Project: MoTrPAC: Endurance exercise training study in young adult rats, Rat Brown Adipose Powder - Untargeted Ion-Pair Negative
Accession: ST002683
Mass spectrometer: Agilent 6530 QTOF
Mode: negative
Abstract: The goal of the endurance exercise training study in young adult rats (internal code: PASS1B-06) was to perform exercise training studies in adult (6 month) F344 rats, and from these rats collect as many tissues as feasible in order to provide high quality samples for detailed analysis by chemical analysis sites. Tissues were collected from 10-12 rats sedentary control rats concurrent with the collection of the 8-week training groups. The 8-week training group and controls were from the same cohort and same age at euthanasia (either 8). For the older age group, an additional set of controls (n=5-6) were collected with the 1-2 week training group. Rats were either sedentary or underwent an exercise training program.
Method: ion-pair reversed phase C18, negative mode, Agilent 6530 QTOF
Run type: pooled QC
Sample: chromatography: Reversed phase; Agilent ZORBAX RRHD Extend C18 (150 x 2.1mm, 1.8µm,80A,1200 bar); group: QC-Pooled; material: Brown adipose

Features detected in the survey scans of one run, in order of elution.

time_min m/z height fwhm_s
1.23 284.099 3.6e3 3
1.25 750.198 7.6e3 3
1.25 271.004 6.7e3 8
1.25 127.051 3.1e3 7
1.25 286.978 3.0e3 6
1.26 714.108 1.0e4 4
1.26 339.063 4.3e3 6
1.26 846.192 3.7e3 4
1.26 521.033 3.0e3 4
1.26 459.139 2.7e3 7
1.26 537.004 2.4e3 4
1.28 741.143 1.2e4 4
1.28 866.158 1.2e4 4
1.28 616.130 9.2e3 4
1.28 1186.634 4.6e3 4
1.28 503.048 3.1e3 4
1.28 1140.261 3.0e3 4
1.30 304.071 5.3e3 6
1.30 622.184 4.5e3 5
1.30 394.104 3.3e3 5
1.30 791.226 2.6e3 5
1.30 916.241 2.6e3 4
1.30 491.116 2.5e3 4
1.30 666.210 2.2e3 4
1.31 1142.287 1.2e4 4
1.31 768.259 1.1e4 3
1.31 466.123 8.5e3 6
1.31 1024.340 5.6e3 3
1.31 111.947 3.7e3 7
1.31 595.145 3.4e3 4
1.31 468.137 2.6e3 6
1.33 642.230 1.1e4 4
1.33 255.077 1.1e4 5
1.33 643.247 9.7e3 4
1.33 131.081 4.5e3 5
1.33 601.202 2.9e3 4
1.33 89.025 2.5e3 6
1.33 664.212 2.5e3 4
1.33 298.115 2.4e3 7
1.35 261.132 1.2e4 4
1.35 654.340 1.2e4 4
1.35 327.124 9.1e3 3
1.35 785.408 8.8e3 4
1.35 523.271 8.0e3 4
1.35 118.051 7.8e3 8
1.35 1045.009 6.2e3 5
1.35 396.119 6.1e3 4
1.35 174.089 6.0e3 5
1.35 277.058 4.8e3 6
1.35 714.276 4.7e3 3
1.35 426.132 4.2e3 4
1.35 457.136 3.9e3 4
1.35 166.030 3.4e3 5
1.35 334.082 3.4e3 5
1.35 422.114 3.1e3 6
1.35 189.089 2.6e3 5
1.35 345.099 2.5e3 4
1.36 333.179 9.9e3 4
1.36 283.114 7.5e3 5
1.36 667.363 5.8e3 4
1.36 410.147 4.4e3 3
1.36 472.179 4.1e3 5
1.36 430.150 3.0e3 4
1.36 478.113 2.9e3 7
1.38 98.008 1.0e4 4
1.38 114.057 4.3e3 4
1.38 303.132 3.8e3 6
1.40 59.015 8.5e3 18
1.40 313.129 6.9e3 5
1.40 542.218 6.3e3 3
1.40 271.106 5.5e3 6
1.40 307.075 4.2e3 6
1.40 139.986 3.2e3 5
1.41 168.044 9.6e3 15
1.41 552.168 6.8e3 4
1.41 396.130 5.3e3 4
1.41 103.041 3.4e3 6
1.41 269.124 2.9e3 6
1.41 286.062 2.4e3 16
1.41 267.111 2.3e3 6
1.41 425.146 2.3e3 5
1.43 464.098 1.0e4 5
1.43 299.138 9.2e3 8
1.43 173.010 8.3e3 12
1.43 121.089 5.8e3 8
1.43 693.187 4.8e3 4
1.43 647.164 4.7e3 5
1.43 359.157 4.5e3 4
1.43 383.098 4.4e3 5
1.43 346.059 3.4e3 15
1.43 506.144 3.3e3 14
1.43 280.141 3.3e3 4
1.43 448.094 3.1e3 7
1.43 320.076 3.0e3 19
1.43 304.155 2.3e3 5
1.43 637.214 2.2e3 4
1.43 617.152 2.2e3 8
1.45 255.132 9.7e3 6
1.45 605.118 5.5e3 5
1.45 99.009 5.5e3 11
1.45 406.149 5.4e3 5
1.45 349.092 4.6e3 7
1.45 296.135 4.6e3 11
1.45 214.182 3.9e3 9
1.45 611.145 3.5e3 11
1.45 788.183 2.6e3 6
1.45 430.091 2.5e3 6
1.45 452.071 2.3e3 8
1.45 417.131 2.3e3 8
1.45 260.150 2.2e3 8
1.45 289.071 2.2e3 8
1.46 279.074 1.1e4 9
1.46 412.119 4.4e3 7
1.46 331.119 4.2e3 9
1.46 239.115 4.2e3 17
1.46 292.034 4.1e3 12
1.46 355.060 4.0e3 9
1.46 418.136 4.0e3 9
1.46 112.988 3.6e3 11
1.46 388.176 3.4e3 6
1.46 431.095 2.9e3 8
1.46 313.012 2.5e3 11
1.46 287.008 2.4e3 23
1.48 198.075 7.5e3 11
1.48 274.062 6.6e3 10
1.48 413.126 4.1e3 11
1.48 129.020 4.0e3 10
1.48 361.077 3.6e3 9
1.48 232.012 3.4e3 11
1.48 377.044 3.0e3 8
1.48 111.009 2.8e3 9
1.48 343.163 2.6e3 6
1.48 96.970 2.2e3 17
1.50 374.037 4.2e3 8
1.50 142.999 4.0e3 12
1.50 356.066 3.6e3 11
1.50 442.076 3.0e3 6
1.51 438.071 2.4e3 7
1.53 442.072 2.4e3 9
1.56 314.028 5.9e3 11
1.56 669.145 2.6e3 13
1.58 627.097 4.2e3 15
1.60 222.015 6.6e3 13
1.60 486.079 3.5e3 14
1.60 810.163 2.8e3 14
1.60 790.098 2.6e3 18
1.60 929.201 2.2e3 4
1.61 281.031 9.4e3 10
1.61 768.115 3.8e3 8
1.61 337.956 3.2e3 12
1.61 643.067 2.4e3 16
1.63 444.032 6.8e3 10
1.63 318.985 3.9e3 15
1.63 298.001 3.8e3 20
1.63 460.001 3.6e3 8
1.63 466.014 3.6e3 11
1.63 239.937 2.9e3 7
1.63 601.019 2.9e3 9
1.63 909.135 2.5e3 9
1.65 379.000 3.6e3 12
1.65 607.032 3.1e3 8
1.65 585.050 2.9e3 9
1.65 419.960 2.8e3 10
1.65 385.015 2.3e3 11
1.65 748.049 2.2e3 8
1.66 319.983 5.9e3 13
1.66 383.097 5.0e3 6
1.66 400.984 4.4e3 10
1.66 255.952 3.2e3 11
1.66 623.003 2.8e3 11
1.66 474.140 2.4e3 6
1.66 644.986 2.4e3 8
1.68 955.971 1.1e4 4
1.68 1051.948 9.1e3 4
1.68 965.999 5.8e3 4
1.68 1062.019 5.3e3 4
1.68 1155.976 5.1e3 4
1.68 957.969 3.1e3 7
1.68 1035.937 2.8e3 3
1.68 422.965 2.6e3 12
1.68 367.101 2.5e3 9
1.70 401.986 3.7e3 15
1.70 477.971 2.6e3 13
1.70 395.969 2.4e3 7
1.71 243.062 5.5e3 7
1.71 269.009 3.9e3 6
1.73 245.031 2.9e3 8
1.73 193.023 2.5e3 6
1.73 286.983 2.2e3 11
1.76 282.052 4.9e3 5
1.76 311.045 4.7e3 10
1.76 393.049 2.3e3 10
1.76 358.039 2.2e3 5
1.78 482.078 2.6e3 7
1.80 312.050 4.5e3 10
1.80 326.002 4.2e3 17
1.80 211.001 3.2e3 15
1.80 476.057 2.7e3 9
1.80 553.048 2.5e3 8
1.80 484.090 2.5e3 7
